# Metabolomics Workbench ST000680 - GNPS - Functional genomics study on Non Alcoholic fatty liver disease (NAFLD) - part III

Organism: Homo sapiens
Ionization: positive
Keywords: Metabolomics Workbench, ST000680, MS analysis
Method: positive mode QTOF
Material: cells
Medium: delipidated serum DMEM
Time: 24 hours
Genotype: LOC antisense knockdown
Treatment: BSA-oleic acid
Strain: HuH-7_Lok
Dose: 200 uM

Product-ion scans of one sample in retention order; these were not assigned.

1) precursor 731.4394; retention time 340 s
184.0728; 100 / 185.0757; 43 / 729.2039; 12 / 125.0004; 7

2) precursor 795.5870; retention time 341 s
340.2922; 100 / 341.2965; 67 / 778.5550; 52 / 339.2867; 51 / 342.3001; 35 / 760.5396; 9 / 736.4313; 6 / 184.0704; 6 / 606.5466; 5 / 760.5629; 5 / 777.5546; 3 / 713.5604; 3

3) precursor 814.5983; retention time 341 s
756.5524; 100 / 814.6049; 34 / 184.0725; 13

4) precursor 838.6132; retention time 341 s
780.5519; 100 / 838.6011; 33 / 184.0721; 12 / 653.5400; 3

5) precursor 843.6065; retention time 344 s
756.5562; 100 / 184.0725; 73 / 826.5591; 41 / 627.5258; 29 / 390.3078; 19 / 389.3047; 18 / 340.2904; 18 / 339.2892; 18 / 363.2902; 17 / 364.2918; 14 / 365.3075; 12 / 366.3051; 10 / 790.5199; 9 / 825.5889; 8 / 185.0730; 8 / 808.5439; 7 / 337.2718; 6 / 808.5660; 5

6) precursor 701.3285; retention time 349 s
575.5023; 100 / 560.4765; 73 / 184.0753; 56 / 559.4617; 37 / 560.4505; 31 / 521.5023; 23 / 285.2283; 4

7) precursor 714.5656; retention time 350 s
573.4862; 100 / 703.5715; 16 / 184.0717; 5 / 666.4854; 5

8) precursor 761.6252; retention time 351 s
703.5721; 100 / 184.0725; 23

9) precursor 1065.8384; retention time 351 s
703.5750; 100 / 725.5567; 86 / 1065.8387; 35 / 184.0737; 15 / 666.4790; 15 / 704.5912; 9 / 703.6127; 5 / 726.5378; 5 / 666.4610; 4

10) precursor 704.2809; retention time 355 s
184.0732; 100 / 185.0763; 15 / 686.5631; 3

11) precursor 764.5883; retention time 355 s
706.5363; 100 / 764.5841; 26 / 184.0731; 15 / 623.5009; 6

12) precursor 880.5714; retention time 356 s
880.5834; 100 / 603.5361; 34 / 184.0746; 10 / 863.5717; 3 / 863.5418; 2 / 556.5235; 2 / 577.5090; 2 / 538.5208; 1 / 863.6342; 1

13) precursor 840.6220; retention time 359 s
782.5670; 100 / 840.6171; 29 / 184.0736; 11

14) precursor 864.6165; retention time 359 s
806.5666; 100 / 864.6292; 28 / 733.5590; 11 / 184.0736; 10 / 732.5468; 3

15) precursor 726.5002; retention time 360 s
726.5079; 100 / 585.4836; 83 / 299.2607; 5 / 667.4926; 3

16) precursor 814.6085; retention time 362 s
756.5509; 100 / 629.5402; 47 / 184.0739; 13 / 628.5397; 9 / 627.5404; 3

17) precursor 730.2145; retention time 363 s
184.0721; 100 / 727.5737; 35 / 705.5882; 19 / 668.5021; 10 / 185.0767; 3

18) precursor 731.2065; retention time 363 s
184.0734; 100 / 728.5775; 23 / 185.0774; 13 / 707.6049; 11 / 706.5891; 11 / 727.5823; 10 / 544.5073; 7 / 729.5895; 7 / 669.5041; 7 / 705.5940; 6 / 729.5708; 5 / 478.3413; 4 / 696.4642; 4 / 729.2283; 3

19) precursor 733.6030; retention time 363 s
184.0732; 100 / 185.0756; 46 / 731.2159; 13 / 125.0003; 9 / 86.0981; 3

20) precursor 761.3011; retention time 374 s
184.0732; 100 / 185.0762; 38 / 186.0771; 25 / 759.1422; 4 / 758.5656; 4 / 125.0002; 3 / 746.5634; 3

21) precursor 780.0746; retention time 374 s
758.5643; 100 / 721.4733; 87 / 597.4852; 68 / 759.5664; 63 / 184.0720; 40 / 760.5690; 32 / 591.5327; 16 / 575.4937; 10 / 146.9820; 8 / 732.5659; 5 / 591.5559; 5 / 185.0728; 4

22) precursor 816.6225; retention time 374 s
758.5669; 100 / 816.6143; 21 / 184.0727; 12 / 675.5248; 6 / 631.5527; 5

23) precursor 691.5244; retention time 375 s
550.4899; 100 / 549.4858; 11

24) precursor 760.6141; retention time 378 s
184.0729; 100 / 185.0758; 51 / 186.0775; 24 / 758.1464; 8 / 125.0002; 5

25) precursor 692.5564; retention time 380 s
692.5484; 100 / 551.4939; 60 / 184.0744; 17 / 549.4866; 7 / 577.5161; 6 / 550.4833; 5 / 550.5077; 3

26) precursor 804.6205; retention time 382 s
746.5656; 100 / 184.0727; 18 / 649.5158; 12

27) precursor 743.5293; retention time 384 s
602.5157; 100 / 184.0728; 23 / 601.5084; 20 / 600.5048; 13

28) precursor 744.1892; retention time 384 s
603.5237; 100 / 184.0736; 89 / 602.5154; 80 / 601.5095; 21 / 575.4960; 20 / 313.2744; 19 / 600.5133; 11 / 601.5300; 8 / 547.4678; 7 / 170.0650; 6 / 601.4780; 5 / 575.5294; 4 / 309.2444; 4 / 125.0005; 4 / 159.1178; 3

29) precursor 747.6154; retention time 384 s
184.0730; 100 / 185.0760; 33 / 604.5367; 14 / 745.1816; 7 / 125.0002; 5

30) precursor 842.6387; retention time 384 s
784.5819; 100 / 842.6331; 20 / 184.0732; 12

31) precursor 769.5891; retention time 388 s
628.5273; 100 / 626.5219; 24 / 627.5250; 22 / 580.5338; 9 / 340.2919; 5 / 341.2957; 4

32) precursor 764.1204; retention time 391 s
623.4974; 100 / 579.5375; 91 / 734.5644; 35 / 184.0739; 28 / 756.5491; 20 / 734.5861; 14 / 721.4639; 11 / 578.5186; 10 / 185.0811; 6 / 186.0757; 6 / 551.5223; 4 / 478.3397; 4 / 625.4953; 4

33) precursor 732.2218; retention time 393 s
184.0725; 100 / 185.0755; 6 / 591.5223; 5

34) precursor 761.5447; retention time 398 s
184.0719; 100 / 185.0743; 41 / 759.1574; 26 / 124.9995; 11 / 184.8563; 8 / 184.9603; 6 / 86.0977; 5 / 497.3402; 5 / 578.5190; 4 / 496.3381; 3

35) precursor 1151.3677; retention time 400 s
782.5634; 100 / 760.5820; 95 / 1151.3573; 36 / 761.5735; 7 / 783.5598; 7 / 184.0724; 6 / 723.4888; 5 / 748.5886; 4

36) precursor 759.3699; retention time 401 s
184.0729; 100 / 185.0748; 14

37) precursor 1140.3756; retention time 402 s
810.5966; 100 / 760.5842; 68 / 760.6093; 35 / 761.5836; 19 / 760.5420; 13 / 810.5176; 10 / 786.6309; 5 / 734.5947; 5 / 504.3553; 4

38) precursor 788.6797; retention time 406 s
184.0724; 100 / 185.0751; 56 / 186.0771; 32 / 786.0865; 15 / 124.9998; 8 / 523.3566; 3 / 524.3598; 3 / 86.0978; 3

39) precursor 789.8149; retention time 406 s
184.0723; 100 / 185.0755; 50 / 186.0768; 37 / 787.0872; 7 / 187.0799; 5 / 124.9996; 4

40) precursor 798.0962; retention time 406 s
184.0725; 100 / 786.6002; 89 / 787.6027; 86 / 798.0856; 14 / 750.5082; 11 / 749.5074; 10 / 625.5164; 10 / 626.5143; 7 / 504.3482; 4 / 788.6122; 3 / 603.5276; 3

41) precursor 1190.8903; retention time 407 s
808.5765; 100 / 786.5977; 84 / 809.5714; 52 / 1190.8809; 46 / 787.6042; 40 / 787.5731; 7 / 184.0705; 6 / 774.6036; 5 / 810.5883; 4 / 775.5948; 3 / 749.5117; 3 / 749.5295; 3

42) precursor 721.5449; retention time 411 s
580.5276; 100 / 578.5236; 26 / 579.5252; 23 / 184.0725; 12 / 577.5206; 5

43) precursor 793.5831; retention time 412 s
652.5356; 100 / 651.5323; 10

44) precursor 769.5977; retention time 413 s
628.5346; 100 / 627.5315; 18 / 340.2925; 10 / 339.2886; 9

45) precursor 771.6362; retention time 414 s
630.5424; 100 / 628.5350; 24 / 629.5381; 21 / 184.0730; 9 / 340.2918; 4 / 341.2960; 4

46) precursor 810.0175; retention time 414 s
184.0731; 100

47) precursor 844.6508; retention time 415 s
786.5983; 100 / 844.6489; 25 / 184.0729; 11

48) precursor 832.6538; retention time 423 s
774.5989; 100 / 184.0728; 15 / 691.5677; 11

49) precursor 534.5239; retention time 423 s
534.5193; 100 / 264.2676; 33 / 278.2823; 22 / 516.5107; 9 / 282.2755; 5 / 296.2928; 3 / 252.2659; 3 / 504.5060; 3 / 266.2834; 2

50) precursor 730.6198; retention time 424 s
568.5617; 100 / 550.5535; 83 / 730.6132; 59 / 184.0711; 36 / 589.5167; 27 / 284.2955; 9 / 532.5487; 4 / 615.5487; 4 / 266.2853; 3

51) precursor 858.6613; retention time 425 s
800.6127; 100 / 184.0726; 12 / 675.5309; 5 / 799.5177; 5 / 630.5446; 4 / 771.5720; 4

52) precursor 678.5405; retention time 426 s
537.5204; 100 / 678.5435; 94 / 661.4358; 19 / 643.5272; 9 / 339.2922; 7 / 605.3790; 5

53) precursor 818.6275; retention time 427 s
760.5851; 100 / 633.5807; 66 / 677.5416; 31 / 184.0733; 26 / 762.6055; 20 / 579.5067; 3

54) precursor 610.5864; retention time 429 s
575.4932; 100 / 610.5817; 51 / 312.2615; 26 / 593.5035; 23 / 338.2785; 20 / 313.2618; 19 / 311.2591; 17 / 339.2758; 16 / 337.2694; 10 / 59.0624; 9 / 574.5095; 7 / 340.2837; 3

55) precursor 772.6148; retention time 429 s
631.5561; 100 / 184.0733; 18 / 630.5491; 18 / 629.5484; 10

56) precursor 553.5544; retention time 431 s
535.5278; 100 / 265.2715; 39 / 264.2682; 36 / 517.5168; 11 / 283.2825; 5 / 282.2789; 5 / 253.2714; 3 / 252.2674; 3

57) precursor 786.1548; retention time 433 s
184.0728; 100 / 185.0760; 5

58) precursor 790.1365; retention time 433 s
184.0728; 100 / 185.0758; 29 / 125.0000; 7 / 186.0772; 4 / 787.0981; 3

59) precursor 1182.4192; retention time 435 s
788.6157; 100 / 789.6246; 8 / 811.6011; 8 / 810.6102; 7 / 184.0745; 6 / 576.5090; 4

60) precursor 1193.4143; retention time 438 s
788.6242; 100 / 789.6208; 59 / 810.5825; 44 / 184.0708; 24 / 790.6112; 21 / 810.6176; 19 / 811.5911; 18 / 761.6470; 12 / 751.5485; 11 / 836.5818; 7 / 814.6864; 7 / 789.5888; 6 / 814.6441; 6 / 627.5461; 5 / 787.6095; 4 / 783.6376; 4 / 765.4938; 4 / 751.4963; 4

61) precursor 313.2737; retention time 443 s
313.2737; 100 / 149.0230; 23 / 91.0560; 22 / 205.0879; 6 / 239.2350; 6 / 57.0758; 4 / 71.0905; 3 / 257.2438; 2 / 239.0728; 1 / 69.0737; 1 / 103.0759; 1 / 169.1272; 1 / 67.0546; 1 / 95.0831; 1 / 83.0835; 1 / 69.0810; 1

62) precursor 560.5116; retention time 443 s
525.4750; 100 / 560.5182; 18 / 314.2794; 12 / 286.2460; 12 / 287.2516; 9 / 315.2768; 9 / 285.2421; 6 / 313.2710; 5 / 523.4683; 4 / 543.5070; 4 / 297.2728; 3

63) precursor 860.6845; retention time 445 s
802.6304; 100 / 860.6747; 31 / 184.0730; 11

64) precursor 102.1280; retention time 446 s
102.1294; 100 / 60.0473; 74 / 60.0832; 22 / 58.0681; 4

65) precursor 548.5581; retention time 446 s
264.2684; 100 / 530.5270; 19 / 282.2791; 15 / 252.2683; 9 / 236.2366; 9 / 518.5282; 5

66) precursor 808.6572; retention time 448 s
790.6542; 100 / 628.6005; 51 / 262.2511; 18 / 610.5943; 17 / 749.5066; 15 / 667.5594; 15 / 625.5154; 13 / 184.0727; 8 / 646.6132; 7 / 264.2676; 5

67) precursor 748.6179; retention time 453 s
748.6146; 100 / 607.5565; 28 / 184.0731; 20 / 606.5525; 3 / 605.5464; 2

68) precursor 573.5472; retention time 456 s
538.4903; 100 / 314.2761; 27 / 300.2605; 23 / 313.2749; 19 / 299.2579; 19 / 556.5027; 8 / 327.2906; 4 / 328.2971; 4

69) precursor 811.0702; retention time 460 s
751.5750; 100 / 627.5851; 59 / 648.6256; 28 / 184.0771; 27 / 750.5709; 20 / 669.5809; 16 / 630.5999; 12 / 626.5944; 11 / 787.6735; 10 / 628.6031; 9 / 670.5775; 7 / 669.5999; 6 / 630.6263; 5 / 146.9799; 5 / 626.5634; 5 / 630.6151; 5 / 670.6016; 5 / 649.6333; 5

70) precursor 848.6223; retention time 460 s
790.6272; 100 / 707.5878; 32 / 184.0730; 15 / 813.6924; 3

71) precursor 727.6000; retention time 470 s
727.5930; 100 / 686.4454; 48 / 667.4633; 32 / 710.6265; 25 / 59.0646; 12 / 686.4028; 11 / 668.5063; 7 / 685.4114; 4 / 667.5267; 4 / 607.4544; 4 / 710.5449; 3 / 607.4427; 3

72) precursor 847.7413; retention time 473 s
789.6761; 100 / 789.6095; 17 / 184.0737; 16 / 788.5972; 6 / 662.6155; 5 / 706.5836; 5

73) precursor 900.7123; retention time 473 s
842.6606; 100 / 900.7213; 33 / 184.0724; 8

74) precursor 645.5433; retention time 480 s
645.5367; 100 / 339.2890; 14 / 627.5342; 11 / 289.2521; 4 / 553.4974; 2 / 363.2878; 1 / 271.2419; 1 / 341.3008; 1 / 643.4750; 1 / 205.1965; 1 / 287.2358; 1
